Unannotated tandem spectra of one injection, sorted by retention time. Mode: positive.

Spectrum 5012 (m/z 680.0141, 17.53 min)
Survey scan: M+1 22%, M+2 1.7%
idx m/e rel_int
1 104.9922 6733
2 105.9956 908
3 186.9953 10000
4 187.9986 3167
5 268.9979 2443
6 270.0013 1368

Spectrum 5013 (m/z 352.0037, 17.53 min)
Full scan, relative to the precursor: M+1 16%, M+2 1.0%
idx m/e rel_int
1 104.9923 10000
2 105.9956 3364
3 186.9953 754
4 187.9986 748

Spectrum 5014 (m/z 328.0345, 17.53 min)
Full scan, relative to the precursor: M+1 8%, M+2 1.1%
idx m/e rel_int
1 62.9819 756
2 120.0032 3726
3 164.0294 10000

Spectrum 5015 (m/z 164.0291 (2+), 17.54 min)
idx m/e rel_int
1 62.9819 8452
2 120.0032 10000
3 164.0294 4529

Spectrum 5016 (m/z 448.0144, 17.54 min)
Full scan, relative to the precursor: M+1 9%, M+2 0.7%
idx m/e rel_int
1 120.0031 10000

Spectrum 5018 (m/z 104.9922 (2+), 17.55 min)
idx m/e rel_int
1 52.5338 7607
2 57.0525 8667
3 60.4213 7524
4 64.3445 7520
5 71.3301 8813
6 72.5396 10000
7 73.8939 7334
8 92.5070 8379
9 93.6173 8613
10 96.6291 8506
11 100.4563 8950
12 108.6380 8706
13 118.6301 8389
14 118.9398 8281

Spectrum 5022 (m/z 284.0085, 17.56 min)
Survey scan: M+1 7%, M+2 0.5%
idx m/e rel_int
1 120.0032 10000

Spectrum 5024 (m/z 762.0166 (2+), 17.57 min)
idx m/e rel_int
1 104.9922 6616
2 105.9956 710
3 186.9953 10000
4 187.9986 2571
5 268.9979 3562
6 270.0013 1523

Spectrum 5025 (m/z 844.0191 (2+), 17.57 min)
idx m/e rel_int
1 104.9922 5142
2 105.9956 469
3 186.9953 10000
4 187.9986 2201
5 268.9979 6045
6 270.0013 2139

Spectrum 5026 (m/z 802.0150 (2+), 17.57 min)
idx m/e rel_int
1 186.9953 6851
2 268.9980 10000
3 433.0039 559

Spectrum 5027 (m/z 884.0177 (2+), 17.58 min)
idx m/e rel_int
1 186.9954 5645
2 268.9980 10000
3 351.0009 437
4 433.0042 930

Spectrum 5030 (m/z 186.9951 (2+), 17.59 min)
idx m/e rel_int
1 104.9923 10000

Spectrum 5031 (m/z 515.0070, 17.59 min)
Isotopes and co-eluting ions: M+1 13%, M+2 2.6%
idx m/e rel_int
1 104.9923 10000
2 186.9953 6729

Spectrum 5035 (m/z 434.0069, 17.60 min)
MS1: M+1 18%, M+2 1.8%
idx m/e rel_int
1 104.9923 10000
2 105.9956 2578
3 186.9953 1609
4 187.9987 974

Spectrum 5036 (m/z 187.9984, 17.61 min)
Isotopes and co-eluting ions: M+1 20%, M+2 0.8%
idx m/e rel_int
1 104.9923 10000
2 105.9957 9424

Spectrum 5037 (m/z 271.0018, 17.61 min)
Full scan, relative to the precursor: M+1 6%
idx m/e rel_int
1 104.9923 10000
2 105.9956 1101
3 106.9965 4502

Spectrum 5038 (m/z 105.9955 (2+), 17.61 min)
idx m/e rel_int
1 58.6727 7603
2 65.6100 6812
3 70.3350 6748
4 70.8334 6792
5 72.0444 9497
6 77.1645 7383
7 105.9956 10000
8 108.9564 7642

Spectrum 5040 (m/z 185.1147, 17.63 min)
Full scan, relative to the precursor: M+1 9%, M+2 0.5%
idx m/e rel_int
1 65.0315 92
2 72.9733 123
3 92.9360 113
4 185.1149 10000

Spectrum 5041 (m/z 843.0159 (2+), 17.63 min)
idx m/e rel_int
1 104.9923 4370
2 186.9953 10000
3 268.9980 6602

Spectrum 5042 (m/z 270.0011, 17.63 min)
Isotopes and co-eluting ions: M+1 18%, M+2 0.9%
idx m/e rel_int
1 104.9923 10000
2 105.9957 4890

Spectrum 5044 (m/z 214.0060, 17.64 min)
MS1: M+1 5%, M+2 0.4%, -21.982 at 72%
idx m/e rel_int
1 62.9819 192
2 159.9958 275
3 195.9958 449
4 214.0062 10000

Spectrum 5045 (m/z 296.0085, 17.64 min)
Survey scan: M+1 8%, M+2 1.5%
idx m/e rel_int
1 214.0062 10000

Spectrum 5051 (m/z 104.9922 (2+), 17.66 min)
idx m/e rel_int
1 53.3738 7260
2 56.7932 9389
3 62.5428 7309
4 70.9902 9359
5 71.5692 8481
6 83.4678 9176
7 85.1994 8435
8 91.6210 9908
9 96.5827 10000
10 107.3023 9473

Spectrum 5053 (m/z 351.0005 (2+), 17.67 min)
idx m/e rel_int
1 104.9923 10000
2 186.9954 1128

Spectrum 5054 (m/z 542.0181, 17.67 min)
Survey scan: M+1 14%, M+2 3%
idx m/e rel_int
1 214.0061 10000
2 296.0087 3608

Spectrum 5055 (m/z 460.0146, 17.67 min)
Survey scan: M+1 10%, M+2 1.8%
idx m/e rel_int
1 214.0061 10000
2 296.0088 986

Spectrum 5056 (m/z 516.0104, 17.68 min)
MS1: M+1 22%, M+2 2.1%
idx m/e rel_int
1 104.9923 10000
2 105.9956 1929
3 186.9953 5142
4 187.9987 2494

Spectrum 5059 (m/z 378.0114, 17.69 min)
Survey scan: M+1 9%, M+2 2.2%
idx m/e rel_int
1 214.0061 10000

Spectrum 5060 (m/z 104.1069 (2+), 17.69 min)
idx m/e rel_int
1 58.0653 169
2 60.0810 1537
3 104.1069 10000

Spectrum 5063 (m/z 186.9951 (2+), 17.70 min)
idx m/e rel_int
1 104.9923 10000

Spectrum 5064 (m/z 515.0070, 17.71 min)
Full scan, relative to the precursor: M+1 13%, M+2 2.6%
idx m/e rel_int
1 104.9923 10000
2 186.9953 6929

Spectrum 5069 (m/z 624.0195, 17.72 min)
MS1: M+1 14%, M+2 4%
idx m/e rel_int
1 214.0061 10000
2 296.0087 6724

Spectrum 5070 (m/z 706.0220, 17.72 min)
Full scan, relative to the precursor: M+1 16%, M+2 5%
idx m/e rel_int
1 214.0061 7310
2 296.0088 10000

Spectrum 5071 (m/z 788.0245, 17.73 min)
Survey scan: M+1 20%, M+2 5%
idx m/e rel_int
1 214.0061 5811
2 296.0088 10000

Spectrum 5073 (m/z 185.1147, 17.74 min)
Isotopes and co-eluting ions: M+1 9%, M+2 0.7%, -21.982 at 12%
idx m/e rel_int
1 114.0242 103
2 125.9924 119
3 136.1113 145
4 160.8746 115
5 185.1149 10000

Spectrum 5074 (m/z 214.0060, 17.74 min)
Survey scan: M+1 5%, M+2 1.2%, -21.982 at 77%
idx m/e rel_int
1 62.9819 291
2 159.9958 247
3 195.9957 369
4 214.0062 10000

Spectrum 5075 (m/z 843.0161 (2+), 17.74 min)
idx m/e rel_int
1 104.9922 4390
2 186.9953 10000
3 268.9979 6421

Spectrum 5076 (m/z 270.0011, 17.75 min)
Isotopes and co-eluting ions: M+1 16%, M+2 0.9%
idx m/e rel_int
1 104.9923 10000
2 105.9957 4968

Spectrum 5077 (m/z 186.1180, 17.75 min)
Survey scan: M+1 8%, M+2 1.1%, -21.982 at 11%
idx m/e rel_int
1 59.9786 84
2 78.9174 116
3 104.9804 108
4 186.1182 10000

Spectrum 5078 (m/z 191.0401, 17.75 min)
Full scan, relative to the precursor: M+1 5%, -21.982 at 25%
idx m/e rel_int
1 62.9819 574
2 173.0298 2223
3 191.0404 10000

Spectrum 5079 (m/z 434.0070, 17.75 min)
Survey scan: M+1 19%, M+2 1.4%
idx m/e rel_int
1 104.9923 10000
2 105.9956 2305
3 186.9954 1586
4 187.9987 966

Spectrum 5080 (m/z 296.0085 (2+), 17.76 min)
idx m/e rel_int
1 104.1070 1157
2 214.0062 10000

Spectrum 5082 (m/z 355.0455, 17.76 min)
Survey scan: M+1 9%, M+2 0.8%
idx m/e rel_int
1 173.0298 493
2 191.0403 10000
3 213.0222 528

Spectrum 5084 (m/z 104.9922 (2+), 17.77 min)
idx m/e rel_int
1 55.7984 458
2 59.0687 515
3 60.0810 3734
4 61.0844 10000
5 61.4556 502
6 71.5730 483
7 73.1958 576
8 74.0689 504
9 78.7102 539
10 83.9679 458
11 114.9449 551
12 116.9969 510
13 117.3696 551

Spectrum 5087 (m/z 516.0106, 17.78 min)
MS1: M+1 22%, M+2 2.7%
idx m/e rel_int
1 104.9923 10000
2 105.9957 1993
3 186.9955 5195
4 187.9988 2627

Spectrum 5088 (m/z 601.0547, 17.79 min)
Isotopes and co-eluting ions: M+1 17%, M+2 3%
idx m/e rel_int
1 191.0403 10000
2 213.0222 2303
3 231.0326 1345
4 295.0248 2683

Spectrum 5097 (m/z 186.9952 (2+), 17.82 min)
idx m/e rel_int
1 104.9923 10000

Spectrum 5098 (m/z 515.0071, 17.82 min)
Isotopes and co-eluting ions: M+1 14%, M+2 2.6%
idx m/e rel_int
1 104.9923 10000
2 186.9953 6592

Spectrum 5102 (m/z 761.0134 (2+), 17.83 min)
idx m/e rel_int
1 104.9923 5757
2 186.9953 10000
3 268.9146 781
4 268.9980 3938
5 350.9174 479

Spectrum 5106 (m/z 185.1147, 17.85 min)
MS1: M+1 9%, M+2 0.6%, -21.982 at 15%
idx m/e rel_int
1 62.9498 101
2 64.8911 111
3 72.9446 91
4 74.9125 103
5 84.0960 102
6 98.9385 111
7 133.8921 114
8 145.9824 130
9 163.8760 119
10 185.1150 10000

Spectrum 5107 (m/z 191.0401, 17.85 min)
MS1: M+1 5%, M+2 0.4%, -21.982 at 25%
idx m/e rel_int
1 62.9819 703
2 173.0298 2146
3 191.0404 10000

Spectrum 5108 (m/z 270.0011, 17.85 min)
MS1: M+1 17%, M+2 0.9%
idx m/e rel_int
1 104.9923 10000
2 105.9957 4902

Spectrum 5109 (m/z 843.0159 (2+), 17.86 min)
idx m/e rel_int
1 104.9923 4558
2 186.9953 10000
3 268.9147 748
4 268.9980 6460
5 350.9174 724

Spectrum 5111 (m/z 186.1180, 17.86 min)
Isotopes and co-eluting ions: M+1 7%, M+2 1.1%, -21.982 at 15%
idx m/e rel_int
1 76.0261 111
2 104.8704 149
3 107.8471 134
4 132.9987 127
5 186.1181 10000

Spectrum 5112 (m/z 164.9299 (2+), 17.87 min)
idx m/e rel_int
1 62.9819 4163
2 164.9300 10000

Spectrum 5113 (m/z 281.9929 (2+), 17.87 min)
idx m/e rel_int
1 62.9819 539
2 199.9906 10000

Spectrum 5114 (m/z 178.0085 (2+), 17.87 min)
idx m/e rel_int
1 62.9819 10000
2 88.9974 611
3 116.9923 763
4 117.9875 1351
5 132.9873 705
6 160.9821 4199
7 178.0087 4846

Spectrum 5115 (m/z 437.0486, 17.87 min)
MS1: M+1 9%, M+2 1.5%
idx m/e rel_int
1 191.0403 10000
2 213.0222 872
3 231.0326 596

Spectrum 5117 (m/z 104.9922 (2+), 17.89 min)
idx m/e rel_int
1 73.6309 7802
2 96.2283 6961
3 104.9922 10000
4 114.7118 8652

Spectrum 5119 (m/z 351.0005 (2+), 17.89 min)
idx m/e rel_int
1 104.9923 10000
2 186.9120 2051
3 186.9954 1107

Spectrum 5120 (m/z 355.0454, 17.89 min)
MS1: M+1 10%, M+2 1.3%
idx m/e rel_int
1 173.0298 497
2 191.0403 10000
3 213.0222 541

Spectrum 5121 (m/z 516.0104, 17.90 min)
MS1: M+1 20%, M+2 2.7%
idx m/e rel_int
1 104.9923 10000
2 105.9956 1965
3 186.9953 5400
4 187.9987 2632

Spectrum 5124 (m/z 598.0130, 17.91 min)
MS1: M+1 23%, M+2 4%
idx m/e rel_int
1 104.9923 10000
2 105.9956 1643
3 186.9953 7886
4 187.9987 2930
5 268.9146 859
6 268.9980 786
7 270.0014 559

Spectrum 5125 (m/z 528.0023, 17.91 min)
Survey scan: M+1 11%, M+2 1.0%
idx m/e rel_int
1 199.9906 10000
2 281.9933 5161

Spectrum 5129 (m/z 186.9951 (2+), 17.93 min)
idx m/e rel_int
1 104.9923 10000

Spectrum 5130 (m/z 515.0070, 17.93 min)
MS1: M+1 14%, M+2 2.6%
idx m/e rel_int
1 104.9923 10000
2 186.9953 6582

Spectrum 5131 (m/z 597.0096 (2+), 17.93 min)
idx m/e rel_int
1 104.9922 10000
2 186.9953 8989
3 268.9145 1081
4 268.9980 1118
5 350.9174 404

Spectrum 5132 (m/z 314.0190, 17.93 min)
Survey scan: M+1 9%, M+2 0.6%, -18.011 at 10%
idx m/e rel_int
1 120.0032 2231
2 150.0138 10000

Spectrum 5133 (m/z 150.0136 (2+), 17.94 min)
idx m/e rel_int
1 62.9819 7290
2 120.0033 10000
3 150.0138 7021

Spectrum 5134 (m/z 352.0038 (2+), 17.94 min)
idx m/e rel_int
1 104.9923 10000
2 105.9957 3245
3 186.9120 1057
4 186.9954 754
5 187.9987 756

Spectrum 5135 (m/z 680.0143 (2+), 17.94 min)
idx m/e rel_int
1 104.9923 7188
2 105.9956 956
3 186.9954 10000
4 187.9987 3191
5 268.9146 999
6 268.9980 2559
7 270.0014 1473
8 350.9175 511

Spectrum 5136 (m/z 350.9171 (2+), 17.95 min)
idx m/e rel_int
1 104.9923 10000
2 186.9120 1858
3 186.9954 1156

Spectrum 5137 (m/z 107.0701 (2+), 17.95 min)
idx m/e rel_int
1 63.0442 659
2 89.0597 10000
3 91.0541 453
4 107.0705 476

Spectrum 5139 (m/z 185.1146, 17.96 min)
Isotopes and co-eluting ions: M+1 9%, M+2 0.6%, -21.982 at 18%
idx m/e rel_int
1 50.9957 89
2 86.9072 159
3 107.8781 114
4 185.1148 10000

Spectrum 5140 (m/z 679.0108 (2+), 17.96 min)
idx m/e rel_int
1 104.9922 6016
2 186.9952 10000
3 268.9144 984
4 268.9978 2986
5 350.9172 475

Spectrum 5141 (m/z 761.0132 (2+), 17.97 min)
idx m/e rel_int
1 104.9922 3784
2 186.9951 10000
3 268.9145 964
4 268.9977 8643
5 350.9171 1213

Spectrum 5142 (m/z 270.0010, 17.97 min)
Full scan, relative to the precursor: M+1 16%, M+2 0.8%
idx m/e rel_int
1 104.9923 10000
2 105.9956 4758

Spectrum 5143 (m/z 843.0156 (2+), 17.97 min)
idx m/e rel_int
1 186.9952 6636
2 268.9148 464
3 268.9978 10000
4 350.9173 1009

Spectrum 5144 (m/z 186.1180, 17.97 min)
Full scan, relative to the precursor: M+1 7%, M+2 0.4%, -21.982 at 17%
idx m/e rel_int
1 68.9117 92
2 102.8549 92
3 122.0498 109
4 182.9686 115
5 186.1180 10000

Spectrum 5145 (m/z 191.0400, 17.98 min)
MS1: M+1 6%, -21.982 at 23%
idx m/e rel_int
1 62.9819 713
2 120.0031 184
3 150.0137 286
4 173.0298 2166
5 191.0403 10000

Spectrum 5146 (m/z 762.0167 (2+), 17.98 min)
idx m/e rel_int
1 105.9955 460
2 186.9952 10000
3 187.9986 2546
4 268.9145 744
5 268.9978 7305
6 270.0012 3303
7 350.9172 864

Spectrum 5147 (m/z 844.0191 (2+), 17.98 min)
idx m/e rel_int
1 186.9953 7510
2 187.9987 1682
3 268.9148 421
4 268.9980 10000
5 270.0014 3770
6 350.9174 864

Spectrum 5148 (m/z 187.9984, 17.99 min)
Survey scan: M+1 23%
idx m/e rel_int
1 104.9923 10000
2 105.9957 9390

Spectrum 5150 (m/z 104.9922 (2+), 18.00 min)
idx m/e rel_int
1 50.5519 6836
2 51.3480 7876
3 65.0792 7246
4 68.2805 8389
5 70.8300 8013
6 84.3428 8535
7 87.0425 9746
8 95.4721 9355
9 111.1715 8667
10 115.0583 10000

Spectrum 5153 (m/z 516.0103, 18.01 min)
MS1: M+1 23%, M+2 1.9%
idx m/e rel_int
1 104.9922 10000
2 105.9956 1940
3 186.9953 5278
4 187.9986 2600

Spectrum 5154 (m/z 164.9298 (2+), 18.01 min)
idx m/e rel_int
1 62.9819 4614
2 164.9300 10000

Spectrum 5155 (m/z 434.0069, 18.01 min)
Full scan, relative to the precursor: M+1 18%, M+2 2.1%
idx m/e rel_int
1 104.9923 10000
2 105.9956 2515
3 186.9953 1598
4 187.9987 997

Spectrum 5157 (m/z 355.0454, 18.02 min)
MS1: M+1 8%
idx m/e rel_int
1 173.0298 518
2 191.0402 10000
3 213.0221 479
4 231.0326 408

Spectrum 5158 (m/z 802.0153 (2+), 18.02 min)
idx m/e rel_int
1 186.9953 7588
2 268.9979 10000
3 350.9173 1420
4 432.9207 734
5 433.0038 583
6 514.9241 1143
7 596.9267 806

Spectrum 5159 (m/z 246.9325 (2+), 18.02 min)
idx m/e rel_int
1 82.9449 1495
2 104.9923 700
3 164.9300 10000
4 186.9119 864

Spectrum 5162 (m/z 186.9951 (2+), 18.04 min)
idx m/e rel_int
1 104.9923 10000

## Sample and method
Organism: Mus musculus
Mass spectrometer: Thermo Exactive Plus Orbitrap
Sample: treatment: medium control (no LPS, complete medium); genotype: wild type; time: 9 h; material: bone marrow-derived macrophages; method: HILIC, positive mode; chromatography: HILIC; XBridge BEH Amide (150 x 2.1mm, 2.5um)
Project: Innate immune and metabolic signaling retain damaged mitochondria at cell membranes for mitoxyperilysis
